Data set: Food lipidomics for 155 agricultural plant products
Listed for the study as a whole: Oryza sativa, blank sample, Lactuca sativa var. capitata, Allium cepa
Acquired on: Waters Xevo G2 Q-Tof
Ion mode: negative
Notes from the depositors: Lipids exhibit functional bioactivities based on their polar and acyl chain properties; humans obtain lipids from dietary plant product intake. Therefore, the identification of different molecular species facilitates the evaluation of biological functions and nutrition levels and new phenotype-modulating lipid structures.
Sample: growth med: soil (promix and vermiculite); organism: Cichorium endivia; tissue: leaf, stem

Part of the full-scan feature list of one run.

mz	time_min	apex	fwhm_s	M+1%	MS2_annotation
791.501	3.60	2.9e3	7	27
743.490	3.62	7.1e4	11	44
1488.983	3.62	9.3e3	7	38
734.480	3.62	7.5e3	7	-	PE 36:6, C41H70NO8P [M-H]-
823.534	3.62	7.2e3	7	-
805.506	3.62	2.6e3	11	-
707.470	3.65	3.3e4	6	43	C40H68O8P-
732.561	3.65	1.2e3	7	-
983.599	3.69	2.1e4	6	-
681.454	3.72	1.1e4	8	-
836.523	3.75	3.8e3	10	49
819.530	3.79	6.0e5	8	-
821.538	3.79	9.7e4	8	23
824.548	3.79	1.3e4	10	49	PC 36:5, C44H78NO8P [M+HCOO]-
773.526	3.79	9.2e3	6	-
1522.038	3.79	3.6e3	6	-
809.504	3.79	2.1e3	12	-
683.467	3.82	2.4e4	8	43	*OCC(COP(=O)(O)OC)O* with * = 2 chains, 34:3 in total, C38H69O8P [M-H]-
736.494	3.82	1.4e4	6	42	PE 36:5, C41H72NO8P [M-H]-
746.507	3.82	1.2e4	10	26
793.517	3.82	5.2e3	6	-
843.536	3.82	5.1e3	8	55
1459.004	3.82	2.9e3	6	-
959.595	3.86	7.6e4	6	55
709.482	3.86	2.2e4	6	43	*OCC(COP(=O)(O)OC)O* with * = 2 chains, 36:4 in total, C40H71O8P [M-H]-
719.487	3.86	1.3e4	6	-	C38H73O10P [M-H]-
1429.976	3.86	2.5e3	8	107
1598.065	3.86	1.1e3	8	143
671.473	3.86	7.8e2	12	-
760.558	3.89	3.4e4	10	-
812.520	3.89	1.5e3	6	-
1401.028	3.89	1.3e3	8	-
800.547	3.95	3.2e4	8	47	PC 34:3, C42H78NO8P [M+HCOO]-
721.502	3.95	1.3e4	12	22	PG 32:0, C38H75O10P [M-H]-
821.544	3.99	5.5e4	8	-
826.562	3.99	2.4e4	10	44
712.493	3.99	2.3e4	6	40	PE 34:3, C39H72NO8P [M-H]-
1516.102	3.99	8.8e2	10	-
788.551	3.99	7.9e2	14	-
685.482	4.02	5.1e4	8	42	C38H70O8P-
738.509	4.02	3.3e4	10	45	PE 36:4, C41H74NO8P [M-H]-
747.518	4.02	1.2e4	8	41	PG 34:1, C40H77O10P [M-H]-
861.551	4.02	2.1e3	10	66
1434.006	4.02	1.4e3	8	-
1425.003	4.02	1.1e3	6	-
962.616	4.06	1.9e4	6	34
659.465	4.06	2.0e3	15	-
916.609	4.06	1.0e3	12	-
745.518	4.06	8.4e2	6	-
711.499	4.09	1.0e4	8	-	*OCC(COP(=O)(O)OC)O* with * = 2 chains, 36:3 in total, C40H73O8P [M-H]-
598.507	4.09	3.5e3	4	-
848.569	4.09	8.8e2	4	-
552.502	4.09	7.9e2	5	-
176.847	4.11	7.9e2	10	-
987.629	4.13	5.3e3	4	56
797.543	4.15	1.3e4	4	43
742.543	4.15	1.6e3	9	-
787.517	4.15	1.2e3	4	-
1556.109	4.15	7.6e2	4	-
802.562	4.16	4.1e4	7	51
1560.117	4.16	1.4e3	4	96
1467.057	4.18	1.4e3	5	-
661.483	4.18	1.1e3	6	-
714.510	4.20	5.9e4	7	44	PE 34:2, C39H74NO8P [M-H]-
823.560	4.20	1.6e4	6	47
1493.075	4.20	4.5e3	4	85
1430.025	4.20	3.1e3	4	69
1472.071	4.20	2.4e3	7	90
950.507	4.20	1.3e3	9	-
748.524	4.20	9.8e2	8	-
840.553	4.22	1.7e3	7	49
813.534	4.22	1.5e3	8	-
828.579	4.26	1.4e4	9	48
687.499	4.26	1.0e4	8	33	*OCC(COP(=O)(O)OC)O* with * = 2 chains, 34:1 in total, C38H73O8P [M-H]-
740.528	4.30	8.9e3	6	39	PE 36:3, C41H76NO8P [M-H]-
749.536	4.30	6.8e3	7	-	C40H79O10P [M-H]-
964.627	4.33	2.3e3	6	-
178.843	4.33	1.8e3	11	-
176.845	4.33	1.4e3	8	-
967.512	4.33	1.0e3	6	-
766.544	4.36	1.4e3	6	62
713.514	4.37	4.0e3	10	-
789.535	4.37	2.4e3	5	56
799.560	4.39	1.3e4	4	59
816.556	4.39	2.7e3	7	55
832.621	4.39	1.1e3	4	-
728.526	4.39	8.9e2	4	53
838.571	4.40	9.7e2	3	-
439.382	4.40	9.5e2	3	-
782.532	4.40	7.8e2	5	-
989.642	4.41	3.4e3	7	69
582.510	4.41	8.2e2	3	-
855.580	4.41	8.0e2	5	-
991.539	4.42	1.5e3	9	-
970.528	4.42	8.3e2	6	-
931.489	4.44	1.3e3	4	86
992.528	4.44	8.7e2	9	-
716.527	4.45	4.4e3	7	37
952.696	4.45	3.5e3	7	-
825.579	4.45	3.0e3	8	65
1003.493	4.45	1.7e3	8	65
951.516	4.47	3.2e5	7	74
965.533	4.47	8.1e3	7	64
826.572	4.49	1.7e3	11	-
995.538	4.49	1.5e3	8	73
804.579	4.51	8.7e3	13	47
1065.490	4.51	2.8e3	7	92
969.518	4.51	2.6e3	8	-
990.540	4.51	2.2e3	6	-
941.491	4.51	1.6e3	8	61
989.537	4.51	1.6e3	8	-
1057.585	4.51	1.2e3	7	56
1002.540	4.51	7.7e2	8	-
178.842	4.53	1.6e3	14	-
1011.538	4.58	5.0e3	5	81
742.542	4.60	5.4e3	5	43
830.594	4.61	7.9e3	10	52	PC 36:2, C44H84NO8P [M+HCOO]-
584.525	4.62	8.6e2	3	-
109.040	4.63	8.4e2	5	-
768.557	4.64	3.4e3	5	49
715.528	4.64	9.8e2	8	53
791.553	4.65	8.0e2	3	-
856.609	4.66	1.0e3	5	49
801.577	4.67	3.0e3	5	-
933.507	4.67	2.4e3	4	49
802.570	4.68	2.8e3	4	-
367.358	4.68	2.3e3	3	22
581.531	4.68	2.1e3	4	39
784.545	4.70	8.4e2	5	-
965.528	4.72	1.6e3	4	77
1001.531	4.72	7.9e2	9	-
951.515	4.73	5.6e4	6	81
968.509	4.73	3.0e3	5	81
1065.493	4.73	2.8e3	5	77
941.482	4.73	1.4e3	4	65
624.557	4.73	9.3e2	6	60
670.566	4.73	8.9e2	5	-
785.542	4.73	8.8e2	5	-
1003.489	4.73	8.7e2	6	-
990.535	4.74	2.0e3	6	82
1004.486	4.74	9.1e2	6	-
860.649	4.80	1.7e4	6	52	C47H90NO12-
814.644	4.80	9.1e3	6	52
827.590	4.80	1.3e3	9	83
741.548	4.80	1.1e3	6	-
898.666	4.80	8.7e2	5	-
850.618	4.83	7.1e3	6	51	C46H89ClNO10-
877.638	4.83	5.5e3	6	60
974.633	4.83	2.5e3	7	58
899.662	4.83	1.2e3	6	68
928.642	4.83	9.8e2	6	-
912.610	4.85	1.8e3	7	48
974.622	4.85	1.7e3	6	-
903.659	4.85	1.1e3	6	82
178.843	4.87	2.3e3	10	-
802.560	4.87	1.0e3	13	-
450.347	4.88	1.2e3	6	-
997.529	4.88	9.0e2	9	-
450.355	4.89	1.2e3	3	-
952.503	4.92	2.0e3	3	-
844.661	4.92	1.0e3	4	-
935.519	4.92	1.5e4	4	84
954.518	4.92	8.7e2	5	57
844.648	4.93	1.5e3	5	39
834.618	4.93	8.9e2	6	40
998.529	4.95	7.7e2	4	-
459.427	4.96	9.9e2	4	37
674.553	4.96	9.7e2	4	-
701.573	4.97	8.4e2	4	-
998.514	4.97	8.1e2	5	-
695.464	4.98	1.0e3	12	-
832.612	4.99	1.6e3	7	46
531.443	4.99	3.4e3	4	44
767.560	4.99	9.6e2	5	51
671.465	5.00	8.6e2	20	42
926.622	5.02	1.4e3	2	-
832.602	5.02	1.0e3	7	-
864.632	5.02	4.5e3	5	-
891.651	5.03	2.4e3	5	-
874.660	5.03	5.2e3	5	64
997.517	5.03	1.0e3	6	91
828.655	5.04	2.3e3	5	54
829.653	5.04	1.4e3	3	-
892.652	5.04	1.2e3	5	45
927.629	5.04	8.4e2	3	-
988.640	5.04	7.8e2	4	-
770.568	5.05	2.3e3	5	74
865.637	5.05	2.2e3	5	-
866.633	5.05	2.2e3	5	45
876.668	5.05	1.1e3	4	29
926.612	5.05	9.6e2	1	-
695.466	5.05	7.8e2	5	-
954.528	5.06	2.5e3	7	69
109.042	5.07	8.8e2	2	-
953.526	5.08	3.5e3	6	-
971.522	5.08	2.5e3	6	-
861.635	5.09	8.3e2	5	-
844.647	5.09	1.3e3	4	71
969.521	5.10	4.3e3	8	84
834.623	5.10	1.5e3	3	54
